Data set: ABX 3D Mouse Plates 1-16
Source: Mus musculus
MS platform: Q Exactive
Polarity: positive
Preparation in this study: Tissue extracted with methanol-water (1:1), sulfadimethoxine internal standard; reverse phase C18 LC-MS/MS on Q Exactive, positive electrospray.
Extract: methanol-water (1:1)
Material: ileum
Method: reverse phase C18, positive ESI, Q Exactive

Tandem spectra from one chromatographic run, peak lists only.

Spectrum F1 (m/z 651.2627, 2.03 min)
- intense, 50-100%: 70.0655 / 245.1134
- moderate, 15-50%: 207.1135
- faint, 0-15%: 62.0755 / 66.0099 / 170.0698 / 429.1521

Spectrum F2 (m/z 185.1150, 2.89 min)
- intense, 50-100%: 185.1151
- moderate, 15-50%: 86.0966
- faint, 0-15%: 56.9652 / 84.9599 / 94.0894 / 97.9999 / 98.1047 / 99.0452

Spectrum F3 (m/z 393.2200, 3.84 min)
- intense, 50-100%: 393.2254
- moderate, 15-50%: 375.2151
- faint, 0-15%: 238.8105 / 357.2032 / 376.2192

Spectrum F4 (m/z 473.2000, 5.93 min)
- intense, 50-100%: 473.2005
- moderate, 15-50%: 154.9416 / 172.9527 / 210.9677 / 228.9783 / 319.1966 / 337.2044 / 455.1874
- faint, 0-15%: 134.9932 / 190.9624

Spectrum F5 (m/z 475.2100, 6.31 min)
- intense, 50-100%: 475.2124
- moderate, 15-50%: 172.9525 / 228.9791
- faint, 0-15%: 154.9417 / 190.9631 / 210.9688 / 230.0688 / 264.3004 / 318.8840 / 339.2211 / 384.0095 / 420.8075 / 457.2011

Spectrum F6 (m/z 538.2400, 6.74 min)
- intense, 50-100%: 215.9568 / 271.9831
- moderate, 15-50%: 213.9413
- faint, 0-15%: 73.0854 / 104.1073 / 139.8694 / 184.0742 / 320.0962

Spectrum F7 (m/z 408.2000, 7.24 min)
- intense, 50-100%: 335.1667
- moderate, 15-50%: 169.0268 / 333.1483
- faint, 0-15%: 55.9350 / 67.0545 / 81.0701 / 85.1015 / 93.0704 / 95.0857 / 109.1006 / 112.9999 / 119.0859 / 121.1016 / 133.9902 / 255.0660 / 263.2341 / 331.1340 / 334.1647 / 336.1698 / 393.4190

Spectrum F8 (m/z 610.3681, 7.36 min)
- intense, 50-100%: 332.1436
- moderate, 15-50%: 79.0544 / 330.1281
- faint, 0-15%: 55.9349 / 71.9296 / 72.9374 / 88.0620 / 90.9476 / 129.9717 / 131.9862 / 151.9770 / 165.9711 / 183.9817 / 275.0743 / 284.1236 / 289.0904 / 303.1056 / 317.1232 / 328.1132 / 331.1307 / 333.1469

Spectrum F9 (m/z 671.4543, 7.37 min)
- intense, 50-100%: 317.1792
- moderate, 15-50%: 335.1900 / 337.2064
- faint, 0-15%: 53.8935 / 95.0896 / 210.0368 / 211.1326 / 319.1952

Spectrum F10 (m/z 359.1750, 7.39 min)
- intense, 50-100%: 317.1795
- moderate, 15-50%: 318.1826 / 335.1901
- faint, 0-15%: 81.0251 / 149.8420 / 214.8596 / 236.0890 / 317.2157 / 318.1451

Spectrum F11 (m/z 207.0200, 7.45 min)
- intense, 50-100%: 115.9642 / 133.9747
- moderate, 15-50%: 184.0016
- faint, 0-15%: 116.9720 / 156.9906 / 165.9916

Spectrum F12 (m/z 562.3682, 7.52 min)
- intense, 50-100%: 308.1433
- moderate, 15-50%: 55.9348 / 72.9375 / 90.9479 / 151.9768 / 238.0650 / 251.0733 / 252.0813 / 256.0753 / 269.0838 / 306.1277
- faint, 0-15%: 71.9297 / 89.9395 / 107.9506 / 113.9757 / 128.9633 / 129.9717 / 131.9869 / 133.9658 / 134.0302 / 149.9611 / 155.9867 / 157.9655 / 161.9614 / 183.9815 / 205.9883 / 210.0333 / 237.0562 / 255.0671 / 265.0872 / 270.0915 / 309.1455 / 326.1541 / 340.1355 / 440.3818 / 464.7220

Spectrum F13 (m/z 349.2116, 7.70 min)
- intense, 50-100%: 349.2084
- moderate, 15-50%: 327.1623
- faint, 0-15%: 55.9349 / 154.8581 / 197.9813 / 307.1382 / 308.1433 / 309.1495

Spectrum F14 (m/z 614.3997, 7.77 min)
- intense, 50-100%: 334.1593
- moderate, 15-50%: 275.0725 / 332.1426
- faint, 0-15%: 55.9349 / 72.9374 / 90.9479 / 108.9584 / 129.9717 / 131.9871 / 133.9663 / 151.9773 / 155.9869 / 165.9716 / 170.0031 / 179.9869 / 183.9819 / 185.9977 / 210.0333 / 229.0686 / 238.0650 / 242.0598 / 250.0657 / 255.0668 / 263.0736 / 264.0807 / 269.0844 / 277.0885 / 278.0962 / 289.0881 / 291.1045 / 295.0988 / 309.1158 / 330.1284 / 335.1637 / 352.1697 / 375.1856

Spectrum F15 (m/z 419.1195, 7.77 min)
- intense, 50-100%: 419.1217
- moderate, 15-50%: 176.9165 / 333.1733
- faint, 0-15%: 56.9654 / 96.8831 / 111.1165 / 111.9071 / 113.0160 / 147.1573 / 194.9269 / 266.9251 / 294.9571 / 300.9706 / 335.1902 / 356.9527

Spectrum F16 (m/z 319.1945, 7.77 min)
- intense, 50-100%: 319.1940
- moderate, 15-50%: 56.9653
- faint, 0-15%: 74.9761 / 152.8781 / 278.0956

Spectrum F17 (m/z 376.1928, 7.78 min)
- intense, 50-100%: 335.1668
- moderate, 15-50%: 333.1516
- faint, 0-15%: 55.9348 / 331.1353 / 334.1584 / 336.1698 / 351.1635 / 353.1782

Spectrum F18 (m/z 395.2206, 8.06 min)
- intense, 50-100%: 173.0110 / 174.9902 / 177.0059 / 189.0057 / 331.1776 / 349.1889
- moderate, 15-50%: 116.9720 / 116.9846 / 131.0003 / 143.0006 / 145.0161 / 158.9950 / 170.9953 / 181.0520 / 185.0112 / 187.0264 / 191.0215 / 199.0266 / 203.0212 / 209.0848 / 313.1667 / 367.1996
- faint, 0-15%: 134.9955 / 140.0006 / 153.0208 / 155.0366 / 157.0160 / 159.0316 / 167.0367 / 169.0525 / 185.0473 / 195.0683 / 201.0427 / 213.0421 / 217.0374 / 332.1818

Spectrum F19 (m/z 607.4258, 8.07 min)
- intense, 50-100%: 55.9349 / 72.9375 / 90.9477 / 131.9869 / 151.9769 / 310.1581
- moderate, 15-50%: 71.9296 / 73.9453 / 89.9400 / 105.9348 / 108.9585 / 113.9764 / 123.9455 / 125.9610 / 128.9637 / 129.9714 / 131.9505 / 133.9662 / 142.0079 / 146.9736 / 147.9818 / 155.9871 / 185.9975 / 188.0134 / 201.9927 / 329.1780 / 342.1497 / 347.1891
- faint, 0-15%: 107.9510 / 116.9635 / 136.9535 / 150.9690 / 220.0037 / 308.1415 / 309.1505 / 311.1635

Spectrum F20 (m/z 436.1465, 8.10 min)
- intense, 50-100%: 113.0000 / 169.0262
- moderate, 15-50%: 173.0113 / 174.9901 / 189.0057 / 331.1772 / 349.1890 / 395.1183 / 413.1297
- faint, 0-15%: 75.9824 / 95.0857 / 116.9720 / 116.9845 / 131.0004 / 139.0047 / 145.0162 / 158.9952 / 177.0059 / 181.0520 / 187.0275 / 191.0199 / 201.1501 / 203.0199 / 264.7634 / 271.2932 / 302.9906 / 313.1678 / 372.2058 / 383.1855

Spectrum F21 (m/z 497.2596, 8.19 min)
- intense, 50-100%: 465.2366 / 497.2653
- moderate, 15-50%: 62.9822 / 156.9638
- faint, 0-15%: 53.9753 / 59.0274 / 73.0451 / 104.1072 / 184.0732 / 459.1100

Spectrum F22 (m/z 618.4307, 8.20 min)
- intense, 50-100%: 336.1752
- moderate, 15-50%: 55.9348 / 72.9374 / 90.9477 / 151.9774 / 238.0650 / 251.0739 / 252.0802 / 256.0755 / 269.0837 / 270.0915 / 334.1592
- faint, 0-15%: 113.9760 / 123.9456 / 125.9604 / 128.9634 / 129.9711 / 131.9871 / 147.9826 / 165.9709 / 179.9872 / 183.9818 / 187.9772 / 237.0582 / 255.0685 / 260.7632 / 266.0957 / 270.0561 / 270.1578 / 283.0991 / 293.1195 / 332.1431 / 336.2165 / 354.1868 / 357.0491 / 446.3391

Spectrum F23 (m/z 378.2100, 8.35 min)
- intense, 50-100%: 337.1827 / 355.1925
- moderate, 15-50%: 335.1667
- faint, 0-15%: 57.0706 / 70.0523 / 98.1148 / 158.1582 / 273.8784 / 322.2083 / 336.1716

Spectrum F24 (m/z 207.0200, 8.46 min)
- intense, 50-100%: 115.9642
- moderate, 15-50%: 133.9747
- faint, 0-15%: 113.9637 / 116.9726 / 131.9748 / 156.9907 / 165.9909 / 184.0018

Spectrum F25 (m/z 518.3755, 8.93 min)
- intense, 50-100%: 361.1931 / 417.2556
- moderate, 15-50%: 305.1297 / 473.3187
- faint, 0-15%: 57.0703 / 91.9289 / 249.0680 / 315.1066 / 350.7268 / 358.3186 / 362.1964 / 418.2610 / 474.3232

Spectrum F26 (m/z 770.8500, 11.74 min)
- intense, 50-100%: 90.9769 / 226.9522
- moderate, 15-50%: 158.9641
- faint, 0-15%: 89.8646 / 238.8028 / 362.9301 / 430.9164 / 714.9677

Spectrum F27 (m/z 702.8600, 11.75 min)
- intense, 50-100%: 226.9516
- moderate, 15-50%: 90.9767 / 158.9642
- faint, 0-15%: 184.0734 / 362.9239 / 551.8888

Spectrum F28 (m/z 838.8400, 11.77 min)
- intense, 50-100%: 226.9517
- moderate, 15-50%: 90.9767 / 158.9643 / 362.9275
- faint, 0-15%: 430.9117

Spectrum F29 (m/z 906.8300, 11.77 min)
- intense, 50-100%: 226.9517
- moderate, 15-50%: 90.9767 / 158.9643 / 362.9273
- faint, 0-15%: 294.9388 / 430.9139

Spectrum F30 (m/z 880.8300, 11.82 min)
- intense, 50-100%: 200.9522
- moderate, 15-50%: 64.9778 / 90.9769 / 336.9271
- faint, 0-15%: 87.9005 / 158.9644 / 226.9520 / 232.9647 / 350.7532 / 404.9134 / 472.8999 / 657.4764 / 877.7012

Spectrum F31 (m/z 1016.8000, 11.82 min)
- intense, 50-100%: 200.9523
- moderate, 15-50%: 64.9777 / 90.9767 / 158.9648 / 226.9520 / 336.9275 / 404.9142
- faint, 0-15%: 202.0297 / 242.9241 / 650.2287 / 678.6812 / 758.5117 / 934.2965

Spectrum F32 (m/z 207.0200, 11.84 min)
- intense, 50-100%: 115.9642
- moderate, 15-50%: 133.9747
- faint, 0-15%: 116.9721 / 156.9909 / 165.9910 / 184.0017
